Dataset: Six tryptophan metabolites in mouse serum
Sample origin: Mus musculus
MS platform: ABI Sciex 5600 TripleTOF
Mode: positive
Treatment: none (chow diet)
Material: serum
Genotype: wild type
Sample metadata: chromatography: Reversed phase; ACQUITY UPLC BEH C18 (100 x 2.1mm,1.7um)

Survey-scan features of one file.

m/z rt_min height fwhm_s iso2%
810.536 17.22 7.9e2 28 -
343.683 17.22 4.8e2 16 -
423.269 17.22 3.0e2 21 -
742.569 17.27 7.5e2 34 -
60.044 17.27 3.8e2 124 -
562.362 17.27 3.3e2 10 -
916.580 17.27 2.6e2 16 -
846.542 17.31 1.3e3 31 -
868.528 17.31 1.1e3 16 -
872.563 17.31 1.0e3 23 -
313.146 17.31 8.5e2 13 -
706.499 17.31 8.1e2 13 -
730.531 17.31 6.1e2 21 -
817.633 17.31 5.9e2 28 -
665.456 17.31 4.6e2 36 -
825.582 17.31 4.4e2 10 -
321.314 17.31 3.5e2 21 -
813.611 17.31 3.5e2 16 -
826.592 17.35 8.9e2 10 -
840.559 17.35 7.9e2 21 -
823.558 17.35 7.0e2 23 -
391.279 17.35 4.7e2 16 -
836.546 17.35 4.4e2 21 -
834.535 17.35 3.4e2 26 -
893.595 17.35 3.2e2 21 -
823.602 17.40 4.6e2 36 -
509.276 17.40 4.6e2 31 -
817.051 17.40 4.3e2 47 -
401.341 17.44 8.4e2 21 -
602.412 17.44 6.3e2 21 -
506.358 17.44 5.5e2 41 -
799.024 17.44 4.6e2 21 -
682.596 17.44 3.8e2 34 -
864.557 17.44 2.9e2 26 -
553.253 17.48 1.1e3 10 -
874.573 17.48 7.6e2 70 -
421.756 17.48 4.7e2 18 -
840.634 17.48 4.2e2 54 -
806.024 17.48 2.5e2 13 -
680.448 17.53 3.8e2 21 -
408.248 17.53 3.8e2 36 -
772.546 17.57 1.2e3 34 -
342.277 17.57 1.1e3 34 -
798.521 17.57 4.7e2 21 -
476.310 17.57 4.1e2 26 -
505.343 17.57 3.7e2 16 -
433.753 17.57 2.9e2 41 -
723.540 17.61 6.0e2 21 -
800.027 17.61 4.2e2 31 -
427.250 17.61 3.7e2 34 -
313.272 17.61 3.3e2 10 -
906.478 17.61 3.2e2 28 -
363.163 17.66 1.2e3 13 -
827.533 17.66 9.7e2 31 -
823.545 17.66 8.5e2 28 -
872.552 17.66 5.8e2 10 -
381.349 17.66 3.2e2 21 -
413.789 17.66 3.2e2 31 -
928.548 17.70 4.3e2 26 -
342.779 17.70 4.3e2 31 -
930.477 17.70 4.2e2 18 -
845.543 17.70 3.3e2 18 -
85.940 17.70 2.0e2 18 -
309.129 17.74 7.8e2 197 -
413.267 17.74 4.9e2 34 -
880.563 17.74 3.9e2 28 -
841.335 17.74 3.4e2 23 -
773.594 17.74 3.1e2 16 -
705.477 17.79 5.8e2 18 -
532.352 17.79 4.8e2 36 -
898.569 17.79 3.7e2 16 -
552.400 17.83 1.2e3 23 -
801.578 17.83 3.5e2 13 -
393.295 17.83 3.2e2 34 -
431.746 17.87 8.2e2 31 -
709.512 17.87 7.2e2 67 -
812.505 17.87 6.6e2 13 -
665.456 17.87 3.9e2 13 -
878.538 17.87 3.9e2 16 -
421.751 17.92 4.0e2 23 -
817.834 17.92 3.4e2 23 -
813.776 17.92 2.8e2 21 -
849.556 17.96 7.3e2 34 -
753.558 17.96 5.0e2 28 -
824.531 17.96 4.8e2 31 -
743.536 17.96 4.7e2 31 -
798.556 18.00 7.9e2 18 -
718.564 18.00 5.5e2 44 -
800.513 18.04 1.2e3 13 -
445.366 18.04 9.6e2 52 -
892.585 18.04 8.8e2 31 -
687.550 18.04 8.0e2 26 -
810.520 18.04 5.5e2 21 -
250.178 18.04 4.6e2 10 -
353.158 18.04 4.0e2 60 -
266.172 18.04 4.0e2 18 -
843.568 18.09 1.3e3 10 -
746.564 18.09 1.2e3 16 -
836.667 18.09 1.2e3 13 -
792.703 18.09 1.1e3 36 -
